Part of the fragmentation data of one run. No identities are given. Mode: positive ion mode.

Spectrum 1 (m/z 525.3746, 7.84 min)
[223.052, 229],[227.128, 478],[228.117, 170],[243.127, 153],[245.140, 595],[251.052, 151],[328.295, 141],[339.291, 535],[464.976, 141],[509.389, 179],[522.298, 163],[523.312, 153],[523.358, 155],[525.376, 999]

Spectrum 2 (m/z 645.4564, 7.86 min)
[106.066, 50],[177.114, 31],[227.192, 33],[230.122, 39],[267.158, 31],[282.279, 43],[289.186, 36],[317.188, 39],[319.148, 45],[337.066, 34],[382.191, 38],[439.280, 46],[643.545, 34],[645.453, 999]

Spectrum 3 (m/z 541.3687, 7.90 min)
[133.078, 14],[259.066, 17],[283.275, 14],[311.304, 12],[393.194, 14],[469.312, 19],[538.334, 26],[538.407, 39],[538.846, 23],[539.315, 22],[539.367, 58],[539.430, 15],[539.846, 14],[541.370, 999]

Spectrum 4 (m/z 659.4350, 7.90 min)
[98.984, 29],[117.089, 36],[173.149, 17],[227.201, 30],[319.173, 17],[345.145, 18],[379.280, 21],[403.182, 22],[613.455, 22],[614.422, 20],[656.462, 28],[657.361, 30],[657.454, 38],[659.433, 999]

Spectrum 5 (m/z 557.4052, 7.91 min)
[178.087, 58],[181.087, 58],[252.090, 62],[281.136, 55],[321.216, 67],[350.283, 55],[396.057, 73],[434.112, 59],[464.279, 64],[515.380, 73],[523.366, 61],[555.352, 104],[555.399, 58],[557.402, 999]

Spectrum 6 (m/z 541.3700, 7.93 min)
[111.126, 731],[163.096, 701],[212.136, 984],[229.151, 924],[232.078, 984],[247.201, 850],[328.302, 761],[339.204, 865],[341.281, 805],[423.221, 999],[502.148, 954],[523.431, 731],[538.348, 761],[539.296, 805]

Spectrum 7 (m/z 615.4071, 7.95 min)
[179.092, 47],[228.160, 44],[233.077, 88],[234.082, 61],[241.039, 58],[253.035, 46],[265.168, 50],[268.230, 61],[379.246, 44],[542.318, 48],[579.415, 44],[613.394, 160],[613.428, 104],[615.405, 999]

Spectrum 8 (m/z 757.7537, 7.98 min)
[99.007, 999],[184.117, 41],[239.190, 240],[240.189, 52],[283.321, 49],[379.291, 29],[379.374, 901],[380.351, 76],[380.385, 186],[381.383, 54],[445.288, 55],[755.591, 39],[755.671, 43],[755.706, 34]

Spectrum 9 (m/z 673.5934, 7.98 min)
[205.143, 117],[219.232, 52],[228.241, 65],[255.285, 66],[283.317, 60],[379.234, 58],[390.241, 61],[407.273, 54],[614.552, 66],[640.624, 53],[670.603, 69],[670.682, 58],[671.597, 181],[673.597, 999]

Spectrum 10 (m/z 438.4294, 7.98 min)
[99.007, 999],[99.853, 45],[100.013, 53],[239.190, 417],[283.312, 54],[312.369, 57],[379.374, 337],[380.376, 274],[381.737, 16],[401.370, 65],[417.366, 55],[421.427, 29]

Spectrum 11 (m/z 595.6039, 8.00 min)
[169.103, 86],[221.228, 128],[235.223, 85],[291.312, 97],[309.296, 124],[519.714, 119],[539.436, 90],[539.512, 112],[562.518, 86],[592.586, 131],[593.515, 169],[593.597, 197],[593.665, 145],[595.604, 999]

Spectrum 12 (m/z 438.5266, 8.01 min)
[99.027, 999],[153.125, 88],[155.037, 38],[239.076, 82],[239.234, 222],[240.261, 69],[242.253, 75],[287.108, 99],[367.348, 42],[379.395, 81],[379.455, 305],[380.440, 111],[381.237, 21],[401.370, 64]

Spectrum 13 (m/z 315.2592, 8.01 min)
[95.126, 115],[105.047, 82],[105.077, 94],[144.191, 55],[149.125, 999],[150.129, 149],[151.127, 113],[261.197, 78]

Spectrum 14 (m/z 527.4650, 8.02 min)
[96.054, 128],[135.123, 175],[165.108, 116],[253.197, 110],[278.259, 134],[317.235, 119],[357.158, 140],[435.379, 184],[467.915, 101],[484.470, 152],[485.442, 116],[496.468, 119],[525.488, 315],[527.464, 999]

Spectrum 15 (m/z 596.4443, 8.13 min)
[133.087, 26],[138.143, 26],[178.118, 34],[311.293, 999],[312.254, 81],[312.295, 342],[313.280, 67],[313.300, 53],[328.184, 25],[593.405, 48],[593.469, 47],[594.407, 26],[594.461, 37],[596.452, 738]

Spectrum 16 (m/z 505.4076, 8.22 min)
[95.044, 109],[115.118, 141],[133.079, 160],[205.086, 103],[215.135, 98],[239.091, 98],[261.134, 96],[283.272, 105],[311.294, 999],[312.291, 216],[323.157, 156],[489.374, 88],[502.381, 101],[503.252, 154]

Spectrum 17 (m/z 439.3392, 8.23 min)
[98.986, 164],[116.991, 21],[140.010, 23],[153.091, 23],[186.129, 18],[219.179, 19],[239.099, 20],[239.135, 52],[330.098, 21],[379.216, 21],[379.266, 37],[401.282, 51],[437.283, 17],[439.339, 999]

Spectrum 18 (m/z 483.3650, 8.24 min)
[94.076, 35],[111.078, 46],[170.155, 63],[180.109, 47],[183.126, 53],[195.056, 41],[195.082, 45],[195.103, 42],[197.152, 35],[254.247, 38],[309.281, 49],[427.306, 38],[481.359, 115],[483.360, 999]

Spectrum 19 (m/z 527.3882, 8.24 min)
[170.145, 72],[198.174, 70],[227.098, 64],[227.123, 157],[227.169, 82],[243.120, 61],[245.131, 225],[246.144, 65],[316.300, 73],[341.232, 67],[341.307, 86],[511.378, 99],[525.357, 69],[527.383, 999]

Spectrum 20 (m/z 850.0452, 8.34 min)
[191.107, 98],[227.192, 100],[319.935, 132],[365.245, 116],[563.927, 91],[563.953, 116],[675.973, 210],[808.004, 999],[846.517, 121],[846.607, 241],[847.567, 175],[847.607, 286],[848.505, 116],[850.041, 486]

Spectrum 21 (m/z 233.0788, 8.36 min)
[232.056, 84],[232.386, 59],[233.029, 215],[233.080, 999]

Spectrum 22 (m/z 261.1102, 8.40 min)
[229.682, 95],[261.109, 999]

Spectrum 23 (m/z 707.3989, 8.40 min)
[186.090, 48],[227.196, 119],[337.103, 76],[365.129, 52],[449.217, 66],[505.280, 82],[577.250, 66],[651.328, 53],[652.313, 71],[704.469, 77],[704.513, 99],[705.451, 64],[705.482, 66],[707.398, 999]

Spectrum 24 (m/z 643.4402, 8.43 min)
[145.087, 63],[183.185, 107],[227.133, 82],[227.200, 97],[311.298, 69],[333.257, 79],[383.334, 99],[385.207, 86],[624.481, 74],[640.435, 147],[640.480, 116],[641.380, 121],[641.433, 128],[643.433, 999]

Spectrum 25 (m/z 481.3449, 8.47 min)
[111.063, 38],[193.109, 9],[207.116, 31],[224.147, 34],[227.198, 21],[307.193, 37],[350.257, 37],[381.251, 15],[443.352, 27],[466.465, 23],[478.318, 37],[479.362, 105],[481.346, 999]

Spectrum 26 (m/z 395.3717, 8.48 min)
[93.070, 224],[111.117, 263],[133.080, 175],[133.101, 327],[141.067, 283],[175.130, 253],[187.149, 180],[199.154, 244],[227.148, 297],[261.274, 185],[337.100, 322],[338.339, 317],[379.317, 224],[393.278, 999]

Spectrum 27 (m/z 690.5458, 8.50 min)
[171.120, 417],[198.184, 428],[226.216, 999],[282.234, 211],[282.265, 259],[283.285, 290],[297.023, 231],[315.043, 250],[473.245, 248],[540.430, 211],[687.479, 281],[687.522, 211],[688.492, 245],[690.537, 568]

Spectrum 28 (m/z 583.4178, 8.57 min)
[133.099, 121],[164.120, 112],[181.103, 126],[233.080, 150],[259.137, 93],[281.203, 165],[377.270, 95],[409.239, 99],[525.264, 135],[580.342, 247],[580.456, 999],[581.389, 439],[581.464, 906],[583.416, 816]

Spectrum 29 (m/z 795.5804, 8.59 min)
[171.137, 999],[199.169, 781],[200.174, 135],[227.198, 655],[228.202, 290],[255.230, 666],[256.236, 120],[303.207, 111],[339.321, 95],[387.302, 96],[729.424, 124],[729.521, 305],[791.498, 116],[792.510, 167]

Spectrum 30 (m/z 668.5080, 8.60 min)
[133.071, 50],[133.088, 28],[151.070, 33],[157.131, 32],[171.095, 37],[200.175, 34],[225.173, 35],[227.190, 79],[383.247, 29],[468.276, 31],[525.384, 28],[652.400, 27],[665.459, 32],[668.506, 999]

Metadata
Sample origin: Homo sapiens
Instrument: maXis
Preparation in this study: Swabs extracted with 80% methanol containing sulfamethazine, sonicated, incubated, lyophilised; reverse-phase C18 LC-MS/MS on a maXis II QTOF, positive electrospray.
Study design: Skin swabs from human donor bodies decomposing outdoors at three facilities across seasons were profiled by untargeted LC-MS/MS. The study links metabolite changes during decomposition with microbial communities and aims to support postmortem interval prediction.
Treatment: decomposition of donor body outdoors
Method: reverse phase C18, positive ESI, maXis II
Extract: 80% methanol
Clinical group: deceased
Material: skin swab
Title: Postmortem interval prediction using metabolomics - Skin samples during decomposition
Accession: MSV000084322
